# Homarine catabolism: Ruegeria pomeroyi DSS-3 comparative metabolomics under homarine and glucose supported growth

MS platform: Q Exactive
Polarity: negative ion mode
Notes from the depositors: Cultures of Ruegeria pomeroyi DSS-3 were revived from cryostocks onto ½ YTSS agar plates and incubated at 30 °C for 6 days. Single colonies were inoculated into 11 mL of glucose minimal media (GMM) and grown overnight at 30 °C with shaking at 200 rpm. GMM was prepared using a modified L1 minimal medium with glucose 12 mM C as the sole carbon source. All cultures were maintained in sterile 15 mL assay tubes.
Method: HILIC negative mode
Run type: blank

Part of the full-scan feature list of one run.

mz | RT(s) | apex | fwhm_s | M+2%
322.7143 | 240 | 6.5e4 | 12 | -
233.9238 | 240 | 6.2e4 | 40 | -
324.7126 | 240 | 4.3e4 | 14 | -
122.9664 | 240 | 4.2e4 | 23 | -
77.9683 | 241 | 1.3e5 | 260 | -
178.8390 | 241 | 1.0e5 | 51 | -
194.0754 | 241 | 7.7e4 | 23 | -
174.9611 | 241 | 4.4e4 | 16 | -
167.8766 | 242 | 7.7e4 | 19 | -
312.8989 | 242 | 4.0e4 | 8 | -
339.1997 | 242 | 3.5e4 | 11 | -
293.8911 | 242 | 3.5e4 | 10 | -
292.8914 | 243 | 1.3e5 | 57 | -
140.0093 | 243 | 6.7e4 | 20 | -
116.0341 | 243 | 4.3e4 | 30 | -
370.8685 | 243 | 3.9e4 | 31 | -
69.0081 | 244 | 1.1e5 | 12 | -
119.0239 | 244 | 4.9e4 | 14 | -
236.1243 | 244 | 3.3e4 | 22 | -
180.8395 | 245 | 1.5e5 | 61 | -
320.7157 | 245 | 6.4e4 | 10 | -
265.1478 | 245 | 3.0e4 | 7 | -
117.0180 | 246 | 4.9e4 | 21 | -
222.7908 | 246 | 4.6e4 | 78 | -
61.0256 | 246 | 4.5e4 | 13 | -
140.0454 | 246 | 4.3e4 | 15 | -
202.0728 | 246 | 3.2e4 | 6 | -
216.9215 | 246 | 3.1e4 | 8 | -
214.0804 | 247 | 1.1e5 | 23 | -
61.0095 | 247 | 3.6e4 | 8 | -
149.9104 | 248 | 6.0e4 | 40 | -
265.1572 | 248 | 3.5e4 | 24 | -
234.9212 | 249 | 5.5e4 | 35 | -
208.9340 | 250 | 6.4e4 | 20 | -
85.0394 | 251 | 4.5e4 | 39 | -
76.0108 | 251 | 4.1e4 | 26 | -
61.0359 | 252 | 9.6e4 | 19 | -
61.0164 | 252 | 9.6e4 | 15 | -
194.9392 | 253 | 1.5e5 | 139 | -
234.9321 | 253 | 3.4e4 | 29 | -
162.0775 | 254 | 6.8e4 | 29 | -
311.9016 | 254 | 4.4e4 | 42 | -
184.0620 | 254 | 3.1e4 | 15 | -
337.3307 | 254 | 3.0e4 | 6 | -
235.1210 | 255 | 1.7e5 | 143 | -
172.0619 | 255 | 8.0e4 | 6 | -
98.0347 | 255 | 4.6e4 | 18 | -
171.1017 | 255 | 3.7e4 | 9 | -
225.0889 | 255 | 3.7e4 | 9 | -
104.0241 | 255 | 3.1e4 | 7 | -
183.0667 | 255 | 3.0e4 | 5 | -
76.9867 | 257 | 5.3e4 | 9 | -
164.0818 | 257 | 3.0e4 | 7 | -
174.9539 | 258 | 1.5e5 | 119 | -
78.9176 | 258 | 3.7e4 | 14 | -
339.1999 | 258 | 3.3e4 | 31 | -
134.9720 | 259 | 4.8e4 | 33 | -
165.0191 | 259 | 3.3e4 | 22 | -
310.9019 | 260 | 1.9e5 | 71 | -
80.9155 | 260 | 4.3e4 | 44 | -
474.2856 | 260 | 3.6e4 | 28 | -
174.9612 | 260 | 3.3e4 | 11 | -
129.0182 | 261 | 6.5e4 | 11 | -
185.0027 | 261 | 4.0e4 | 18 | -
213.0733 | 262 | 9.0e4 | 13 | -
61.0260 | 262 | 4.4e4 | 12 | -
232.9242 | 263 | 2.8e5 | 134 | -
173.9566 | 263 | 2.1e5 | 137 | -
61.0167 | 263 | 1.6e5 | 11 | -
88.9867 | 264 | 4.4e4 | 41 | -
120.0555 | 265 | 3.2e5 | 7 | -
150.0662 | 265 | 3.0e5 | 4 | -
133.0508 | 265 | 3.0e5 | 5 | -
95.0238 | 265 | 2.7e5 | 4 | -
122.0347 | 265 | 2.7e5 | 4 | -
131.0352 | 265 | 2.7e5 | 5 | -
110.0347 | 265 | 2.6e5 | 6 | -
123.0552 | 265 | 2.6e5 | 9 | -
135.0665 | 265 | 2.3e5 | 4 | -
65.9972 | 265 | 2.3e5 | 30 | -
118.0398 | 265 | 2.2e5 | 7 | -
175.0617 | 265 | 2.1e5 | 5 | -
147.0665 | 265 | 1.9e5 | 4 | -
138.0662 | 265 | 1.7e5 | 4 | -
157.0510 | 265 | 1.7e5 | 7 | -
111.0551 | 265 | 1.7e5 | 6 | -
162.0663 | 265 | 1.6e5 | 4 | -
179.0565 | 265 | 1.6e5 | 5 | -
149.0458 | 265 | 1.6e5 | 11 | -
108.0191 | 265 | 1.5e5 | 7 | -
177.0773 | 265 | 1.5e5 | 7 | -
134.0712 | 265 | 1.5e5 | 4 | -
202.0728 | 265 | 1.4e5 | 7 | -
108.0554 | 265 | 1.4e5 | 4 | -
67.0289 | 265 | 1.3e5 | 9 | -
97.0394 | 265 | 1.3e5 | 4 | -
113.0344 | 265 | 1.2e5 | 5 | -
121.0395 | 265 | 1.1e5 | 8 | -
152.0455 | 265 | 1.1e5 | 6 | -
125.0345 | 265 | 1.1e5 | 5 | -
146.0714 | 265 | 1.1e5 | 8 | -
161.0458 | 265 | 1.1e5 | 5 | -
160.0619 | 265 | 1.1e5 | 6 | -
190.0727 | 265 | 1.1e5 | 6 | -
189.0773 | 265 | 1.0e5 | 4 | -
164.0455 | 265 | 9.0e4 | 5 | -
133.0396 | 265 | 8.2e4 | 13 | -
135.0552 | 265 | 8.1e4 | 12 | -
138.0298 | 265 | 8.1e4 | 10 | -
216.0886 | 265 | 7.4e4 | 3 | -
119.0238 | 265 | 7.2e4 | 8 | -
164.0820 | 265 | 7.2e4 | 11 | -
165.0772 | 265 | 6.8e4 | 22 | -
98.0347 | 265 | 6.7e4 | 14 | -
84.0190 | 265 | 6.4e4 | 34 | -
123.0188 | 265 | 6.4e4 | 5 | -
127.0501 | 265 | 6.1e4 | 32 | -
191.0931 | 265 | 5.6e4 | 22 | -
61.0037 | 265 | 5.1e4 | 12 | -
135.0300 | 265 | 4.7e4 | 12 | -
85.9983 | 265 | 4.3e4 | 25 | -
99.0551 | 265 | 4.0e4 | 4 | -
115.0500 | 265 | 3.9e4 | 11 | -
201.0771 | 265 | 3.6e4 | 7 | -
184.0620 | 265 | 3.0e4 | 7 | -
126.0296 | 266 | 4.0e4 | 5 | -
286.9118 | 266 | 3.4e4 | 11 | -
293.8908 | 267 | 3.8e4 | 5 | -
366.0350 | 267 | 3.3e4 | 28 | -
72.9918 | 267 | 3.3e4 | 10 | -
294.1793 | 267 | 2.9e4 | 10 | -
170.9959 | 268 | 5.8e4 | 71 | -
116.0242 | 269 | 5.7e4 | 22 | -
107.0369 | 269 | 5.2e4 | 14 | -
258.9210 | 269 | 5.1e4 | 24 | -
204.0885 | 269 | 3.9e4 | 12 | -
156.0557 | 269 | 3.4e4 | 16 | -
61.0091 | 269 | 3.1e4 | 13 | -
123.9008 | 271 | 3.2e4 | 23 | -
130.0399 | 272 | 2.7e5 | 7 | -
171.0666 | 272 | 2.4e5 | 6 | -
186.0778 | 272 | 2.2e5 | 4 | -
159.0666 | 272 | 2.1e5 | 4 | -
107.0238 | 272 | 1.8e5 | 7 | -
96.0554 | 272 | 1.3e5 | 32 | -
144.0556 | 272 | 1.1e5 | 15 | -
93.0081 | 272 | 9.6e4 | 7 | -
173.0459 | 272 | 8.6e4 | 13 | -
198.0778 | 272 | 8.5e4 | 11 | -
161.0822 | 272 | 8.0e4 | 13 | -
185.0823 | 272 | 7.4e4 | 13 | -
174.0777 | 272 | 7.1e4 | 11 | -
146.0349 | 272 | 6.7e4 | 5 | -
119.0603 | 272 | 6.5e4 | 68 | -
84.0271 | 272 | 6.1e4 | 37 | -
210.0780 | 272 | 5.1e4 | 12 | -
227.3616 | 272 | 5.0e4 | 23 | -
95.0601 | 272 | 3.3e4 | 9 | -
118.0034 | 272 | 3.0e4 | 12 | -
61.0364 | 274 | 3.6e4 | 12 | -
82.9596 | 275 | 3.0e4 | 5 | -
61.0162 | 276 | 1.4e5 | 10 | -
116.0341 | 277 | 3.7e4 | 9 | -
474.2857 | 277 | 3.6e4 | 19 | -
257.9352 | 277 | 3.1e4 | 8 | -
313.9309 | 279 | 2.5e5 | 34 | -
261.0961 | 279 | 1.8e5 | 38 | -
314.9292 | 279 | 7.2e4 | 9 | -
315.9273 | 279 | 3.9e4 | 6 | -
165.0192 | 279 | 2.9e4 | 17 | -
214.0804 | 280 | 8.9e4 | 28 | -
61.0262 | 280 | 5.8e4 | 21 | -
140.9850 | 280 | 3.9e4 | 42 | -
61.0007 | 281 | 2.5e5 | 29 | -
126.9039 | 282 | 8.7e4 | 22 | -
117.0181 | 282 | 5.1e4 | 26 | -
61.0366 | 282 | 3.5e4 | 17 | -
124.9828 | 283 | 4.5e4 | 15 | -
133.0508 | 284 | 3.1e5 | 4 | -
121.0508 | 284 | 2.7e5 | 4 | -
145.0509 | 284 | 2.7e5 | 5 | -
120.0555 | 284 | 2.5e5 | 5 | -
122.0348 | 284 | 2.3e5 | 4 | -
163.0616 | 284 | 2.1e5 | 6 | -
148.0505 | 284 | 2.0e5 | 4 | -
136.0505 | 284 | 1.8e5 | 6 | -
131.0352 | 284 | 1.8e5 | 5 | -
130.0400 | 284 | 1.7e5 | 5 | -
118.0398 | 284 | 1.7e5 | 5 | -
175.0616 | 284 | 1.6e5 | 5 | -
171.0666 | 284 | 1.5e5 | 6 | -
147.0665 | 284 | 1.5e5 | 5 | -
159.0666 | 284 | 1.3e5 | 7 | -
135.0665 | 284 | 1.3e5 | 5 | -
177.0773 | 284 | 1.2e5 | 4 | -
61.0357 | 284 | 9.2e4 | 77 | -
161.0455 | 284 | 7.9e4 | 10 | -
190.0728 | 284 | 7.3e4 | 6 | -
189.0773 | 284 | 7.1e4 | 5 | -
61.0043 | 284 | 6.0e4 | 64 | -
